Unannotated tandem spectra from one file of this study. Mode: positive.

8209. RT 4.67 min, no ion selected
| m/z | rel. int. |
|---|---|
| 551.5000 | 100 |

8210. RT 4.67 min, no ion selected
| m/z | rel. int. |
|---|---|
| 549.5000 | 100 |

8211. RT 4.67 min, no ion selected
| m/z | rel. int. |
|---|---|
| 184.1000 | 100 |

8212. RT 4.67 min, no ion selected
| m/z | rel. int. |
|---|---|
| 184.1000 | 100 |

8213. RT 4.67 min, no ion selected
| m/z | rel. int. |
|---|---|
| 184.1000 | 100 |

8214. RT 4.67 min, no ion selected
| m/z | rel. int. |
|---|---|
| 184.1000 | 100 |

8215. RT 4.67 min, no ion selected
| m/z | rel. int. |
|---|---|
| 346.3000 | 100 |

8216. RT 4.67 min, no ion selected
| m/z | rel. int. |
|---|---|
| 627.5000 | 100 |

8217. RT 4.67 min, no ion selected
| m/z | rel. int. |
|---|---|
| 605.6000 | 100 |

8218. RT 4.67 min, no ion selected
| m/z | rel. int. |
|---|---|
| 649.5000 | 100 |

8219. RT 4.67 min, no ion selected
| m/z | rel. int. |
|---|---|
| 184.1000 | 100 |

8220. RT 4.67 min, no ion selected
| m/z | rel. int. |
|---|---|
| 627.5000 | 100 |

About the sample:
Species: Mus musculus
MS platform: Agilent 6460 QQQ
Study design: Mouse liver metabolites were mixed with condensates of the MED1 low-complexity domain and phage lambda RNA. Input, aqueous and condensate phases were compared to quantify phospholipid enrichment using isotope-labelled standards. Subsets varied the timing of metabolite addition and the heat step.
This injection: fraction: condensate; extract: no heat step; material: liver metabolite extract with MED1 condensates; treatment: MED1 low-complexity domain with 150 nM RNA; method: standard dilution 1 in 20; metabolite timing: added before incubation
Project: Biomolecular condensates create phospholipid-enriched microenvironments (Part 6)
